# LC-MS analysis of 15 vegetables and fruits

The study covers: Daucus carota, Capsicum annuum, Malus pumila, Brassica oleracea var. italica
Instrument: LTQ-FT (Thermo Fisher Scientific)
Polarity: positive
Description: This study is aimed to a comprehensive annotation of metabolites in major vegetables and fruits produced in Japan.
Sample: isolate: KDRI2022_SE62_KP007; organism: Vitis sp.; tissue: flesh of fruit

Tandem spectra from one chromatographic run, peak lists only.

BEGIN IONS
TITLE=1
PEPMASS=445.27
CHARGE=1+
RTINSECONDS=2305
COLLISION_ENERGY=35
427.34 100
383.40 83
217.20 27
157.99 25
410.40 19
385.36 17
392.27 12
349.22 12
175.10 11
348.29 11
428.39 11
367.28 9
374.28 8
399.15 8
199.15 6
331.35 6
270.21 6
350.29 6
409.50 5
157.11 5
305.26 5
403.26 4
366.33 4
234.08 4
200.05 4
235.15 3
386.34 3
193.14 3
END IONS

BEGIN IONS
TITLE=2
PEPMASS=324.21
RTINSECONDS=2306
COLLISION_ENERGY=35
268.13 100
212.03 2
END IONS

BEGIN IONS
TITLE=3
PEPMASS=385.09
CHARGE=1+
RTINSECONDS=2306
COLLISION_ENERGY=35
366.94 100
295.01 88
325.03 66
276.92 41
349.00 33
265.00 12
307.00 9
259.05 8
331.05 4
239.12 4
337.22 3
234.91 3
301.07 3
327.19 2
205.05 2
339.05 2
END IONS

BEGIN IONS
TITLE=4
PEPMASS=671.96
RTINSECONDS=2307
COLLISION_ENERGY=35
640.35 100
653.16 43
627.67 33
525.14 29
586.41 27
663.44 24
635.44 23
569.36 21
491.26 21
355.95 21
399.17 17
654.14 17
465.19 15
324.22 14
469.23 13
327.74 13
644.50 13
611.15 12
573.88 12
337.20 11
643.49 10
222.16 9
394.37 9
630.22 8
423.39 8
519.71 7
566.83 7
225.88 7
END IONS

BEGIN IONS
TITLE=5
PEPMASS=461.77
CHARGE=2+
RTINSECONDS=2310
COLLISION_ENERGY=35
639.40 100
526.32 76
405.46 66
284.00 47
388.41 41
452.97 41
374.48 40
662.42 36
640.48 32
389.31 30
320.37 29
379.30 28
775.55 27
256.01 26
527.44 18
492.52 16
397.37 15
148.02 13
534.24 12
663.45 9
776.59 8
261.21 8
376.96 7
438.76 6
508.54 6
396.75 6
251.14 5
535.39 5
END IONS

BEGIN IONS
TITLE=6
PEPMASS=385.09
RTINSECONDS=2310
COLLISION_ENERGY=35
367.01 100
294.97 84
325.05 59
349.04 45
276.96 44
259.01 12
306.97 9
264.98 7
337.01 4
301.13 2
END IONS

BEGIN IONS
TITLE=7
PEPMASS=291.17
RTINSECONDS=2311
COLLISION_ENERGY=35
132.02 100
200.31 14
83.95 8
246.02 6
273.08 5
201.13 4
243.23 3
281.66 3
255.16 3
123.00 2
END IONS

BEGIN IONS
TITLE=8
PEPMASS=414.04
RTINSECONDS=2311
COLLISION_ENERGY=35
324.11 100
396.16 17
395.45 13
294.07 9
301.09 5
380.52 3
305.86 3
354.11 3
227.39 2
END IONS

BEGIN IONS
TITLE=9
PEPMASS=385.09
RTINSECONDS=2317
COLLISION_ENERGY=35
295.01 100
367.05 95
324.96 76
349.06 50
277.01 47
306.91 13
258.92 12
265.08 9
336.95 7
239.11 3
223.16 2
368.14 2
END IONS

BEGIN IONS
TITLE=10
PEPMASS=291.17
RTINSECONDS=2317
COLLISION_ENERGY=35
131.95 100
200.37 18
273.07 7
83.87 7
246.03 6
243.12 5
201.13 3
138.96 2
123.00 2
281.79 2
END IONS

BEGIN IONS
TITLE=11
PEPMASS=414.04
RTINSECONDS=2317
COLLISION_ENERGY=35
324.06 100
396.10 14
395.32 12
294.11 12
301.23 6
360.27 3
352.71 3
367.90 3
206.16 3
351.09 2
END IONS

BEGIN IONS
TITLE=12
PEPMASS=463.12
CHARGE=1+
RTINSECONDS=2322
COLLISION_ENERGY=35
301.11 100
END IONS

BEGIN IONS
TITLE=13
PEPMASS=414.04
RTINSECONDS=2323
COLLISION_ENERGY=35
324.05 100
396.02 18
294.13 15
301.10 13
395.34 11
351.07 5
302.25 4
378.35 4
401.42 3
385.49 3
306.17 3
289.08 3
368.10 3
251.23 3
407.63 2
END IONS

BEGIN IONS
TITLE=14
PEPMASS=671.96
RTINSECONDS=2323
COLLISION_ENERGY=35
640.41 100
605.19 30
412.58 28
539.28 18
662.05 14
590.42 13
654.45 12
545.99 11
432.35 11
359.53 10
510.16 9
508.05 9
556.26 8
569.25 8
653.64 6
235.51 5
509.53 5
485.37 5
591.25 4
551.25 4
276.67 2
616.97 2
END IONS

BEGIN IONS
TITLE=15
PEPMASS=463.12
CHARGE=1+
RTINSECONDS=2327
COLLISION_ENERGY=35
301.08 100
END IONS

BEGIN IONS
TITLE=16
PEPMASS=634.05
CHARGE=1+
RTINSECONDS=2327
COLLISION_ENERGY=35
430.04 100
505.01 86
402.03 7
559.08 6
615.99 4
END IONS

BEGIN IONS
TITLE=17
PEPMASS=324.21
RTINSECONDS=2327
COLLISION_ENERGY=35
268.13 100
212.03 3
END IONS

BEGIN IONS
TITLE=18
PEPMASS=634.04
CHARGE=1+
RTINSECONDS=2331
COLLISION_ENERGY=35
429.92 100
505.01 95
402.10 9
559.04 7
616.01 4
END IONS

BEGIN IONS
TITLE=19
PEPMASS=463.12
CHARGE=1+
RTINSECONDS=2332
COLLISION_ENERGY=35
301.08 100
END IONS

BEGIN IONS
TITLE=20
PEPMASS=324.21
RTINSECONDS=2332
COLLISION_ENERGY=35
268.16 100
212.05 3
END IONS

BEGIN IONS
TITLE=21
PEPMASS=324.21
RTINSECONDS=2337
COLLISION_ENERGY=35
268.14 100
212.04 3
END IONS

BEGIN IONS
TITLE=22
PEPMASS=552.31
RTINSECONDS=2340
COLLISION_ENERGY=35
283.97 100
269.21 81
397.17 53
534.28 48
155.94 24
256.09 23
251.16 16
439.33 15
506.29 5
369.09 5
390.12 5
423.23 4
382.39 4
373.18 3
433.16 3
543.19 3
404.49 3
432.24 3
535.28 3
461.57 2
379.05 2
492.32 2
END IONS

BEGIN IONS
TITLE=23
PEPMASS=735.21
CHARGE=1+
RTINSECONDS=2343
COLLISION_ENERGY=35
379.14 100
690.59 5
565.33 5
723.45 4
445.13 3
677.88 2
573.36 2
END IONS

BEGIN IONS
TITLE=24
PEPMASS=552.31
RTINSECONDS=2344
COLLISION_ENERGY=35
269.15 100
284.03 88
397.20 55
534.38 37
369.08 17
251.26 17
155.98 16
439.39 13
255.98 11
533.35 8
233.98 7
415.12 7
432.22 6
433.19 6
506.18 5
382.24 5
390.17 5
466.78 3
535.39 2
178.09 2
END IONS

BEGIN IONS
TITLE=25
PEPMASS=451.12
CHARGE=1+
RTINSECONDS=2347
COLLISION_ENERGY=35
433.29 100
432.35 99
288.50 74
331.07 60
341.09 43
435.32 42
313.34 41
397.30 37
442.69 35
415.16 34
385.61 33
405.62 32
275.63 32
369.50 28
360.88 27
235.14 26
332.01 25
287.15 25
289.15 24
298.70 22
185.95 20
436.59 19
302.13 19
318.93 18
344.80 17
311.42 16
273.15 16
434.14 15
END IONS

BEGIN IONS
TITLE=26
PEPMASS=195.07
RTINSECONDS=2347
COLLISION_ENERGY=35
176.96 100
137.95 13
END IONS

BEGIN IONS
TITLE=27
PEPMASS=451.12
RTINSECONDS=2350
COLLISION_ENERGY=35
433.03 100
289.14 83
347.25 38
387.06 36
355.13 31
287.09 30
423.06 21
331.05 20
303.70 18
319.05 17
376.96 16
361.18 15
313.11 14
177.10 12
216.89 12
301.31 12
344.76 11
451.23 10
329.24 9
414.72 9
337.11 9
351.27 9
256.45 8
304.41 8
199.05 7
271.27 7
242.99 6
438.56 6
END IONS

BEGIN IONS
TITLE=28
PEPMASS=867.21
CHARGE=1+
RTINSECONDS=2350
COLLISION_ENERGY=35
578.05 100
577.05 76
579.16 49
409.14 41
715.11 41
698.28 39
579.95 32
697.15 32
591.12 30
721.31 30
535.10 28
716.26 28
425.16 25
439.34 24
427.15 24
410.24 23
559.26 16
849.47 16
421.18 16
850.34 16
247.28 15
517.51 15
742.21 14
289.05 14
407.28 14
536.30 13
397.14 13
437.12 13
END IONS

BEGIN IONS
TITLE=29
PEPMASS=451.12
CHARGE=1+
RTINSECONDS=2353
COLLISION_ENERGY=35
433.18 100
289.09 93
415.39 60
330.73 55
432.23 41
312.99 39
319.25 35
442.12 35
397.19 32
379.02 29
288.05 25
360.58 21
351.94 19
153.02 18
337.21 17
405.14 16
405.95 13
451.30 12
194.52 11
376.42 11
418.24 10
354.93 9
347.32 9
258.21 8
243.35 7
283.31 6
310.93 3
185.29 3
END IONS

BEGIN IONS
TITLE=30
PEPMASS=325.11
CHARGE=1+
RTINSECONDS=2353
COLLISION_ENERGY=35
268.16 100
307.19 31
269.24 20
288.84 15
271.04 4
191.02 4
212.13 3
162.92 3
END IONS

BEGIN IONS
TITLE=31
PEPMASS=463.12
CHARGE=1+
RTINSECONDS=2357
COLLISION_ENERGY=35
301.07 100
END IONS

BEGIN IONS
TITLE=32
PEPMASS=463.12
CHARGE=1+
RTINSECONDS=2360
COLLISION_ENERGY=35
301.09 100
END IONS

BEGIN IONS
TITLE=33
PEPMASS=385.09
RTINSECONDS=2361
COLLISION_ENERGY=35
367.04 100
295.00 91
325.03 52
276.94 48
349.00 45
259.04 16
264.97 9
337.04 6
307.00 4
289.04 2
223.06 2
END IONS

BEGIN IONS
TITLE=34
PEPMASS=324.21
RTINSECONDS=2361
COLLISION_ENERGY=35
268.14 100
212.12 3
END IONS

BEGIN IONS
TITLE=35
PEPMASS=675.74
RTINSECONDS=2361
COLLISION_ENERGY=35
612.79 100
606.04 73
581.85 70
513.04 59
649.05 54
495.28 51
658.12 50
584.46 43
345.12 38
506.25 35
675.52 32
328.97 29
488.98 29
546.29 25
203.07 17
264.17 17
340.29 17
285.16 16
348.93 13
328.34 13
360.95 12
482.10 11
465.05 10
514.36 9
594.87 8
END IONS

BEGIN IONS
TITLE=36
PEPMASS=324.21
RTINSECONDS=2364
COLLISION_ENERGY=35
268.17 100
212.06 3
END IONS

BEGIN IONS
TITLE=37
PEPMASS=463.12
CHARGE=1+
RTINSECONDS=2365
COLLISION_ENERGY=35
301.07 100
END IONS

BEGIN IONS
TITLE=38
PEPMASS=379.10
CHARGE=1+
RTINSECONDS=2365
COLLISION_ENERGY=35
217.00 100
185.00 48
361.28 8
360.57 4
333.11 4
362.29 2
END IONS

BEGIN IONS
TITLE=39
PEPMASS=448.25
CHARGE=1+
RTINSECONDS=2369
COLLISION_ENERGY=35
250.80 100
412.94 63
431.04 43
303.17 37
430.09 21
351.20 20
302.23 17
278.30 14
233.10 13
313.88 13
388.47 13
312.88 11
172.95 11
373.41 10
253.26 9
439.81 9
184.02 7
213.40 7
214.80 7
417.29 7
327.26 6
225.05 6
375.02 6
309.01 5
268.12 4
393.32 4
439.17 4
374.30 4
END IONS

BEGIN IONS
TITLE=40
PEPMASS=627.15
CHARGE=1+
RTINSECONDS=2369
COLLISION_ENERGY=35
465.18 100
303.08 60
608.30 3
597.46 2
END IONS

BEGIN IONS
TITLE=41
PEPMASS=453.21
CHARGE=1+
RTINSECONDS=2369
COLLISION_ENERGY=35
435.24 100
273.17 7
333.23 4
291.10 3
255.15 2
END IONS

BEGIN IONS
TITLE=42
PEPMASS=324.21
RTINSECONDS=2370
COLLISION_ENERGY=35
268.12 100
212.09 3
END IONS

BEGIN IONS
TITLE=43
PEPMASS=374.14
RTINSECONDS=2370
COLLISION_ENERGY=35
194.99 100
177.04 19
356.49 13
338.92 10
212.02 10
355.59 4
338.02 4
364.75 3
179.95 3
END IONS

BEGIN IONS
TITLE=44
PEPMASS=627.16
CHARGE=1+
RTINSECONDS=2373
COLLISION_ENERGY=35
465.14 100
303.15 53
609.07 3
345.05 3
447.06 2
411.33 2
308.10 2
END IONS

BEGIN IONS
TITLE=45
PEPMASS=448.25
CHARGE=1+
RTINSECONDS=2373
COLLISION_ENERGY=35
250.80 100
413.10 61
430.07 40
412.50 40
430.92 33
402.14 21
233.21 19
313.11 15
215.11 13
173.10 11
187.04 10
330.85 8
150.96 5
434.53 5
267.35 5
298.06 5
299.39 4
388.81 4
255.03 4
301.30 4
395.20 4
394.42 4
309.14 3
303.54 3
359.37 3
262.22 3
302.23 3
332.77 3
END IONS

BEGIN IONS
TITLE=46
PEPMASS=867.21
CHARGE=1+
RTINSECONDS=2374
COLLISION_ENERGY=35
578.09 100
579.58 60
717.16 42
536.23 35
716.05 27
535.34 23
287.78 23
386.56 20
398.23 17
845.68 16
699.42 16
580.74 16
408.22 13
426.01 13
410.41 13
577.24 13
468.21 11
701.26 10
591.54 10
851.00 10
277.16 10
547.12 10
409.11 10
407.23 10
721.52 10
283.11 10
722.30 9
581.35 9
END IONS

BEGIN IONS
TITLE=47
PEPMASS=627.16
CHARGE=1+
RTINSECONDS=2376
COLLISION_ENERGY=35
465.16 100
303.03 51
308.23 2
END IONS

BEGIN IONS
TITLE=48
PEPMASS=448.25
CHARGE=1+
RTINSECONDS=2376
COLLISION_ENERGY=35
251.01 100
412.90 87
232.97 63
431.09 60
250.35 56
429.86 41
441.88 33
412.24 31
367.31 28
313.07 27
388.04 27
221.09 26
302.13 22
313.85 21
198.30 18
187.09 17
205.16 15
294.14 15
394.10 13
132.98 12
349.21 11
185.05 11
413.57 10
173.19 9
256.36 8
237.01 8
273.23 7
195.13 7
END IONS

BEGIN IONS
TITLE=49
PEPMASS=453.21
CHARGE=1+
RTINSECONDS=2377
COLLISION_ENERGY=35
435.34 100
273.18 9
333.30 5
291.16 4
391.20 3
409.32 2
436.33 2
END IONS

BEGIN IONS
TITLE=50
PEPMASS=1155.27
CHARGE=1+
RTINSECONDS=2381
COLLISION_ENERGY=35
1136.81 100
675.28 82
989.71 63
834.25 44
1135.99 38
1010.38 31
627.32 26
985.14 25
1070.83 24
840.70 23
577.41 22
879.72 20
652.70 19
1021.82 16
1068.96 16
451.26 15
1009.59 13
787.13 9
839.32 8
1075.12 6
END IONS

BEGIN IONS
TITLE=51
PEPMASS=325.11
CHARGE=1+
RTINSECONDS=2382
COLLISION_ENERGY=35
268.16 100
269.16 18
288.88 18
270.95 5
307.08 4
212.06 3
162.83 2
END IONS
